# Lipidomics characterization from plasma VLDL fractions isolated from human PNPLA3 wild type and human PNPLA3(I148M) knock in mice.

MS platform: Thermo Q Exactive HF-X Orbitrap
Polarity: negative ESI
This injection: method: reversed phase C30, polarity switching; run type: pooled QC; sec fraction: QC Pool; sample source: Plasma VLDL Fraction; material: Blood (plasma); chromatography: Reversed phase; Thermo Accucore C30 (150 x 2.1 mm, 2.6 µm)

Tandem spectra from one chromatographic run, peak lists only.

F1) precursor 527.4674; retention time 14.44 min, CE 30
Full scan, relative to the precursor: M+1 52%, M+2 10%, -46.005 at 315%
| m/z | rel. int. |
|---|---|
| 91.021 | 6 |
| 93.017 | 50 |
| 189.821 | 4 |
| 213.089 | 11 |
| 213.103 | 16 |
| 279.012 | 4 |
| 507.463 | 11 |
| 511.449 | 5 |
| 527.466 | 100 |

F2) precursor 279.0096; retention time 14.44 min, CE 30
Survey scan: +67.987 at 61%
| m/z | rel. int. |
|---|---|
| 65.975 | 4 |
| 68.028 | 4 |
| 78.105 | 4 |
| 114.155 | 4 |
| 128.009 | 100 |
| 196.991 | 4 |
| 214.866 | 5 |
| 214.877 | 20 |
| 215.115 | 6 |
| 223.801 | 4 |
| 232.924 | 16 |

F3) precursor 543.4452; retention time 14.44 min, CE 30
| m/z | rel. int. |
|---|---|
| 72.894 | 100 |
| 73.015 | 81 |
| 131.871 | 94 |
| 236.776 | 100 |

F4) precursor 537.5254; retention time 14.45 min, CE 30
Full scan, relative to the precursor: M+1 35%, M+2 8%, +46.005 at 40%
| m/z | rel. int. |
|---|---|
| 50.895 | 11 |
| 51.925 | 10 |
| 59.013 | 100 |
| 61.987 | 11 |
| 62.919 | 10 |
| 97.941 | 10 |
| 128.001 | 12 |
| 159.118 | 10 |
| 192.945 | 11 |
| 270.945 | 10 |
| 394.355 | 11 |
| 507.516 | 33 |
| 512.167 | 13 |
| 537.525 | 62 |

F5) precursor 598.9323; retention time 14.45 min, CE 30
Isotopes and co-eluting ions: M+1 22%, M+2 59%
| m/z | rel. int. |
|---|---|
| 84.938 | 8 |
| 93.116 | 10 |
| 115.919 | 15 |
| 125.076 | 8 |
| 176.141 | 9 |
| 210.779 | 15 |
| 210.790 | 100 |
| 215.919 | 9 |
| 265.058 | 8 |
| 399.188 | 8 |
| 494.041 | 7 |

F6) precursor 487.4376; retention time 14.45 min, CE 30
| m/z | rel. int. |
|---|---|
| 87.986 | 78 |
| 347.193 | 76 |
| 385.096 | 73 |
| 421.917 | 100 |

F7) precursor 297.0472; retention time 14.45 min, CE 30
| m/z | rel. int. |
|---|---|
| 91.050 | 12 |
| 92.006 | 10 |
| 109.015 | 12 |
| 232.925 | 27 |
| 264.986 | 12 |
| 278.703 | 13 |
| 281.015 | 25 |
| 297.047 | 100 |

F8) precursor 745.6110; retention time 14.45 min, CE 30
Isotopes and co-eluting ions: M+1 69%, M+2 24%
| m/z | rel. int. |
|---|---|
| 67.099 | 7 |
| 149.055 | 7 |
| 210.874 | 100 |
| 292.100 | 8 |
| 300.154 | 8 |
| 334.799 | 8 |
| 461.389 | 9 |

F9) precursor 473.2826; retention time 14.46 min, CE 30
| m/z | rel. int. |
|---|---|
| 118.073 | 5 |
| 150.821 | 5 |
| 213.244 | 4 |
| 222.151 | 4 |
| 290.696 | 4 |
| 388.794 | 4 |
| 442.014 | 4 |
| 473.282 | 100 |

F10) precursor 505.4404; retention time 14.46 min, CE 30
| m/z | rel. int. |
|---|---|
| 62.913 | 73 |
| 72.041 | 82 |
| 183.779 | 95 |
| 192.092 | 89 |
| 283.814 | 89 |
| 397.441 | 100 |
| 496.395 | 94 |

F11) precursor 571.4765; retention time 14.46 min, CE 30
| m/z | rel. int. |
|---|---|
| 70.102 | 100 |
| 188.779 | 90 |
| 282.149 | 94 |
| 285.871 | 100 |
| 323.945 | 100 |
| 346.240 | 99 |
| 399.719 | 92 |
| 410.472 | 92 |

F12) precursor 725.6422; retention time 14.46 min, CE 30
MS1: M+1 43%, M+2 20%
| m/z | rel. int. |
|---|---|
| 61.987 | 80 |
| 97.981 | 85 |
| 98.878 | 84 |
| 110.143 | 76 |
| 125.907 | 81 |
| 216.987 | 81 |
| 239.736 | 83 |
| 279.800 | 86 |
| 285.759 | 88 |
| 295.122 | 77 |
| 390.208 | 93 |
| 510.134 | 79 |
| 563.879 | 82 |
| 718.527 | 100 |

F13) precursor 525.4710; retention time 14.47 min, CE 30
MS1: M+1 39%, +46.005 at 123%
| m/z | rel. int. |
|---|---|
| 91.021 | 52 |
| 449.385 | 12 |
| 460.733 | 13 |
| 509.440 | 100 |
| 525.478 | 20 |

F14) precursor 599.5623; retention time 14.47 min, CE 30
| m/z | rel. int. |
|---|---|
| 50.048 | 82 |
| 83.092 | 70 |
| 91.021 | 100 |
| 210.269 | 83 |
| 242.832 | 80 |
| 258.083 | 91 |
| 293.142 | 82 |
| 326.310 | 89 |
| 479.976 | 87 |
| 517.357 | 100 |
| 543.669 | 84 |
| 546.185 | 82 |

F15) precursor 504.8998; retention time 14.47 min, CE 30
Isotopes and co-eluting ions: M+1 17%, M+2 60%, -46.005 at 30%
| m/z | rel. int. |
|---|---|
| 61.987 | 91 |
| 63.055 | 89 |
| 154.178 | 90 |
| 212.997 | 93 |
| 340.743 | 91 |
| 381.143 | 86 |
| 403.434 | 95 |
| 422.951 | 100 |

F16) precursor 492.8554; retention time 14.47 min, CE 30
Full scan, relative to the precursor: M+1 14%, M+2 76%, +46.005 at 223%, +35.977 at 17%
| m/z | rel. int. |
|---|---|
| 69.065 | 100 |
| 75.936 | 96 |
| 267.092 | 97 |
| 429.019 | 98 |

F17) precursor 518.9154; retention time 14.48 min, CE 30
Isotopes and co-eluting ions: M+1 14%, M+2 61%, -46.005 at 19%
| m/z | rel. int. |
|---|---|
| 58.030 | 79 |
| 74.075 | 83 |
| 107.875 | 84 |
| 172.929 | 90 |
| 250.917 | 78 |
| 296.973 | 100 |
| 320.185 | 81 |

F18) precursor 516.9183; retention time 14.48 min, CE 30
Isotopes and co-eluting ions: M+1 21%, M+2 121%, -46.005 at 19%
| m/z | rel. int. |
|---|---|
| 53.650 | 20 |
| 56.296 | 20 |
| 60.245 | 20 |
| 69.635 | 20 |
| 74.586 | 18 |
| 93.547 | 20 |
| 93.853 | 20 |
| 102.762 | 18 |
| 113.097 | 20 |
| 127.129 | 19 |
| 162.253 | 19 |
| 212.722 | 21 |
| 214.408 | 100 |
| 214.990 | 19 |
| 302.597 | 29 |

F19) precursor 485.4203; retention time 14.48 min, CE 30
| m/z | rel. int. |
|---|---|
| 85.013 | 13 |
| 88.008 | 11 |
| 93.017 | 36 |
| 237.945 | 13 |
| 289.911 | 12 |
| 295.811 | 15 |
| 465.415 | 13 |
| 485.420 | 100 |

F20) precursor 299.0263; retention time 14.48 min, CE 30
| m/z | rel. int. |
|---|---|
| 91.865 | 12 |
| 185.963 | 12 |
| 276.144 | 14 |
| 282.996 | 89 |
| 299.027 | 100 |

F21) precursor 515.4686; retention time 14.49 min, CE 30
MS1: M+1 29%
| m/z | rel. int. |
|---|---|
| 86.107 | 82 |
| 99.971 | 94 |
| 179.019 | 80 |
| 226.870 | 91 |
| 269.215 | 100 |
| 382.151 | 81 |
| 408.398 | 84 |

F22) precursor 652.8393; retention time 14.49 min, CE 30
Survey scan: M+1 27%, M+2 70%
| m/z | rel. int. |
|---|---|
| 58.033 | 36 |
| 78.993 | 40 |
| 100.933 | 77 |
| 115.920 | 100 |
| 158.975 | 75 |
| 162.104 | 41 |
| 299.805 | 43 |
| 333.253 | 41 |
| 340.141 | 43 |
| 342.184 | 50 |
| 408.073 | 47 |
| 498.351 | 47 |
| 514.246 | 44 |
| 531.307 | 47 |

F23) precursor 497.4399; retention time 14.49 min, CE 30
| m/z | rel. int. |
|---|---|
| 51.941 | 22 |
| 91.021 | 65 |
| 128.082 | 20 |
| 308.077 | 23 |
| 316.007 | 22 |
| 365.300 | 23 |
| 481.407 | 100 |

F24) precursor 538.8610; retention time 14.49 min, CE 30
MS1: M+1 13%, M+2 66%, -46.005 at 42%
| m/z | rel. int. |
|---|---|
| 59.013 | 100 |
| 91.021 | 34 |
| 161.142 | 31 |
| 225.806 | 32 |
| 240.780 | 32 |

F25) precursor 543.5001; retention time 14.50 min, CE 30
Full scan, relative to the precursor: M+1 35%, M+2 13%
| m/z | rel. int. |
|---|---|
| 51.006 | 7 |
| 72.075 | 8 |
| 77.950 | 8 |
| 133.147 | 8 |
| 199.844 | 8 |
| 210.987 | 14 |
| 210.999 | 100 |
| 290.288 | 8 |
| 344.277 | 9 |

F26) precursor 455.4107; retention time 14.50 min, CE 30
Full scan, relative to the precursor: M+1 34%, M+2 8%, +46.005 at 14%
| m/z | rel. int. |
|---|---|
| 59.013 | 10 |
| 83.017 | 7 |
| 100.985 | 7 |
| 108.950 | 6 |
| 114.140 | 7 |
| 127.846 | 6 |
| 162.110 | 8 |
| 171.790 | 7 |
| 171.974 | 6 |
| 203.937 | 7 |
| 225.201 | 6 |
| 358.818 | 8 |
| 455.410 | 100 |

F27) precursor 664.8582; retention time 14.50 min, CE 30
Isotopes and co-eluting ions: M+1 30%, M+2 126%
| m/z | rel. int. |
|---|---|
| 61.987 | 35 |
| 100.933 | 96 |
| 115.920 | 100 |
| 158.975 | 64 |
| 222.256 | 30 |
| 222.269 | 35 |
| 329.381 | 28 |
| 332.011 | 30 |
| 352.123 | 36 |
| 358.149 | 31 |

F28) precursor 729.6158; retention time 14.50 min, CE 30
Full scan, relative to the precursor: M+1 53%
| m/z | rel. int. |
|---|---|
| 61.987 | 22 |
| 64.917 | 21 |
| 65.063 | 22 |
| 129.836 | 22 |
| 212.196 | 26 |
| 244.838 | 25 |
| 279.233 | 100 |
| 280.237 | 40 |
| 296.355 | 26 |
| 297.330 | 24 |
| 370.381 | 23 |
| 409.710 | 23 |
| 422.769 | 21 |
| 433.376 | 30 |
| 441.539 | 24 |
| 503.590 | 27 |
| 545.577 | 23 |

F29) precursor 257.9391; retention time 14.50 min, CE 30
| m/z | rel. int. |
|---|---|
| 87.076 | 2 |
| 116.091 | 2 |
| 128.009 | 18 |
| 171.955 | 4 |
| 175.169 | 2 |
| 194.933 | 2 |
| 257.939 | 100 |

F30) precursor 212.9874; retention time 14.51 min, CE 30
| m/z | rel. int. |
|---|---|
| 69.081 | 4 |
| 93.034 | 5 |
| 110.046 | 5 |
| 112.985 | 9 |
| 118.923 | 66 |
| 128.009 | 100 |
| 166.993 | 6 |
| 168.989 | 44 |
| 174.874 | 4 |
| 210.760 | 54 |

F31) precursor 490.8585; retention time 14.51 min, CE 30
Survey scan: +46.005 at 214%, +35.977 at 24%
| m/z | rel. int. |
|---|---|
| 88.965 | 78 |
| 108.859 | 78 |
| 147.012 | 83 |
| 148.171 | 78 |
| 217.178 | 86 |
| 351.842 | 96 |
| 447.271 | 84 |
| 475.859 | 88 |
| 485.396 | 100 |

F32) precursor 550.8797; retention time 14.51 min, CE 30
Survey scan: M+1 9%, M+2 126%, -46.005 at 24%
| m/z | rel. int. |
|---|---|
| 59.013 | 100 |
| 61.047 | 75 |
| 138.132 | 77 |
| 171.995 | 85 |
| 389.317 | 73 |
| 457.105 | 88 |
| 460.523 | 82 |
| 508.102 | 89 |
| 530.465 | 90 |

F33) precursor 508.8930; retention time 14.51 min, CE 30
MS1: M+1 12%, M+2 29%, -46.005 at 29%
| m/z | rel. int. |
|---|---|
| 59.013 | 100 |
| 74.054 | 13 |
| 117.137 | 14 |
| 161.977 | 14 |
| 162.124 | 15 |
| 176.107 | 13 |
| 211.145 | 98 |
| 211.158 | 62 |
| 225.055 | 15 |
| 234.043 | 15 |
| 479.484 | 52 |

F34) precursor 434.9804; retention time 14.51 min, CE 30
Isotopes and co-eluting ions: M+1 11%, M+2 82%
| m/z | rel. int. |
|---|---|
| 50.904 | 100 |
| 53.985 | 74 |
| 75.020 | 91 |
| 87.906 | 71 |
| 88.121 | 82 |
| 92.129 | 91 |
| 157.036 | 81 |
| 165.928 | 90 |
| 375.984 | 85 |
| 381.159 | 86 |

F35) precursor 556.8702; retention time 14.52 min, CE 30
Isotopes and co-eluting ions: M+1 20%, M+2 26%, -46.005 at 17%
| m/z | rel. int. |
|---|---|
| 50.066 | 44 |
| 55.925 | 43 |
| 87.057 | 39 |
| 93.017 | 100 |
| 101.981 | 40 |
| 109.979 | 41 |
| 133.930 | 39 |
| 242.157 | 44 |
| 374.886 | 40 |

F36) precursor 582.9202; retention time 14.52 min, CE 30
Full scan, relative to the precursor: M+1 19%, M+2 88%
| m/z | rel. int. |
|---|---|
| 68.949 | 26 |
| 91.021 | 47 |
| 100.932 | 81 |
| 115.920 | 100 |
| 141.031 | 28 |
| 153.028 | 34 |
| 158.975 | 45 |
| 174.955 | 34 |
| 189.075 | 30 |
| 197.814 | 27 |
| 218.053 | 32 |
| 221.024 | 34 |
| 237.124 | 32 |
| 250.855 | 35 |
| 286.750 | 33 |
| 307.316 | 34 |
| 464.090 | 33 |

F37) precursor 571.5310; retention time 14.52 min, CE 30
| m/z | rel. int. |
|---|---|
| 75.080 | 82 |
| 93.930 | 70 |
| 181.954 | 85 |
| 216.814 | 78 |
| 234.836 | 78 |
| 280.273 | 95 |
| 295.255 | 80 |
| 364.243 | 75 |
| 365.912 | 83 |
| 381.142 | 100 |
| 456.231 | 93 |

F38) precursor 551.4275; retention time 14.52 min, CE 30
| m/z | rel. int. |
|---|---|
| 59.013 | 100 |
| 61.987 | 24 |
| 321.893 | 24 |
| 363.307 | 29 |
| 378.055 | 26 |
| 415.263 | 29 |
| 507.513 | 36 |
| 508.893 | 24 |
| 521.530 | 59 |

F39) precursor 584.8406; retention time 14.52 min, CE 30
| m/z | rel. int. |
|---|---|
| 93.017 | 100 |
| 113.126 | 77 |
| 140.872 | 75 |
| 197.072 | 78 |
| 219.871 | 78 |
| 496.454 | 79 |
| 564.522 | 87 |

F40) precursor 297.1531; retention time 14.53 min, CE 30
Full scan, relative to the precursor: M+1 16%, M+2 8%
| m/z | rel. int. |
|---|---|
| 149.008 | 1 |
| 222.050 | 1 |
| 232.923 | 1 |
| 267.762 | 1 |
| 281.016 | 3 |
| 297.153 | 100 |
